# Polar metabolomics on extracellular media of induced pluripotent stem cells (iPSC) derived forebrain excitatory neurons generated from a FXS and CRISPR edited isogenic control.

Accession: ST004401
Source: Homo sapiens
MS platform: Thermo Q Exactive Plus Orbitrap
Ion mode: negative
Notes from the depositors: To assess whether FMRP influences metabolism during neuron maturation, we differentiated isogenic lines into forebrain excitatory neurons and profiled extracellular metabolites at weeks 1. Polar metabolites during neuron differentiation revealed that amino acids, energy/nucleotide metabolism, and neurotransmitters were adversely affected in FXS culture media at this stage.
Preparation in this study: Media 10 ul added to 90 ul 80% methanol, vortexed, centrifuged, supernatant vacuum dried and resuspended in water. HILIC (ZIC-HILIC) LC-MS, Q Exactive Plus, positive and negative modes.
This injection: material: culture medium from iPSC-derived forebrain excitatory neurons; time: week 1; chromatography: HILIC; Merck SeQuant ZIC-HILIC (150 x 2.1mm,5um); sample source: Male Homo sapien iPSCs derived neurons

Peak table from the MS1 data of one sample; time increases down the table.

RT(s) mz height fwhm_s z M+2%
297 562.222 3.2e4 16 1 -
299 385.071 2.0e5 11 - -
299 389.121 2.0e5 11 - -
299 267.100 9.4e4 27 - -
299 152.071 7.0e4 13 - -
299 409.145 5.8e4 11 - -
299 328.130 5.8e4 14 - -
299 236.105 4.8e4 29 - -
299 283.120 4.5e4 17 - -
299 312.173 4.2e4 21 - -
299 168.081 3.9e4 7 - -
299 225.077 3.8e4 20 - -
299 136.039 3.7e4 7 - -
299 235.134 3.3e4 30 - -
300 170.996 2.8e5 37 - -
300 164.080 2.7e5 14 - -
300 375.160 1.7e5 17 1 -
300 162.055 1.4e5 30 - -
300 152.001 1.3e5 21 - -
300 118.065 1.2e5 14 - -
300 513.186 1.0e5 15 - -
300 255.088 6.4e4 17 - -
300 238.002 6.2e4 13 - -
300 146.060 6.2e4 24 - -
300 229.109 5.8e4 10 - -
300 243.088 5.6e4 40 - -
300 221.068 5.5e4 7 - -
300 199.081 5.4e4 13 - -
300 133.991 4.9e4 9 - -
300 285.111 4.1e4 32 - -
300 262.085 4.0e4 4 - -
300 170.100 3.9e4 6 - -
300 233.104 3.3e4 4 - -
300 239.997 3.2e4 6 - -
300 457.272 4.6e4 24 1 -
301 192.066 2.6e5 24 - -
301 151.062 1.4e5 92 - -
301 179.057 1.4e5 52 - -
301 266.118 1.3e5 17 1 -
301 137.046 1.3e5 108 - -
301 218.068 1.2e5 111 - -
301 164.058 1.2e5 20 - -
301 202.108 1.1e5 17 - -
301 154.061 1.1e5 115 - -
301 267.066 1.0e5 16 - -
301 139.006 9.0e4 29 - -
301 189.041 8.9e4 13 - -
301 168.041 8.1e4 7 - -
301 221.154 7.7e4 39 1 -
301 178.073 7.3e4 50 - -
301 155.045 6.3e4 13 - -
301 180.041 6.2e4 6 - -
301 205.092 5.6e4 7 - -
301 142.050 5.5e4 36 - -
301 369.131 4.9e4 23 1 -
301 230.093 4.5e4 14 - -
301 271.119 4.4e4 26 - -
301 250.053 4.1e4 17 - -
301 188.065 4.0e4 6 - -
301 381.203 3.2e4 9 - -
303 196.062 2.8e5 34 - -
303 117.020 2.6e5 17 - -
303 191.093 2.0e5 52 - -
303 191.057 2.0e5 160 - -
303 169.051 2.0e5 59 - -
303 211.073 1.9e5 146 - -
303 199.062 1.7e5 167 - -
303 164.082 1.6e5 20 - -
303 148.062 1.6e5 110 - -
303 201.089 1.4e5 32 - -
303 177.041 1.3e5 121 - -
303 213.078 1.3e5 196 - -
303 215.093 1.2e5 52 - -
303 172.051 1.2e5 37 - -
303 149.035 1.0e5 31 - -
303 187.073 1.0e5 13 - -
303 119.035 1.0e5 10 - -
303 79.029 9.3e4 23 - -
303 144.019 9.2e4 16 - -
303 219.088 9.0e4 65 - -
303 126.030 8.7e4 11 - -
303 181.051 8.5e4 31 - -
303 197.057 8.3e4 11 - -
303 215.068 8.3e4 11 - -
303 214.109 8.1e4 52 - -
303 135.038 7.9e4 14 - -
303 138.019 7.8e4 42 - -
303 278.116 7.5e4 33 - -
303 106.048 7.5e4 20 - -
303 149.082 7.5e4 14 - -
303 182.963 7.3e4 43 - -
303 108.032 7.2e4 11 - -
303 100.003 7.0e4 22 - -
303 170.071 6.6e4 11 - -
303 187.098 6.4e4 19 - -
303 192.088 6.4e4 10 - -
303 116.034 6.3e4 36 - -
303 163.051 6.1e4 13 - -
303 141.029 5.7e4 13 - -
303 234.100 5.5e4 13 - -
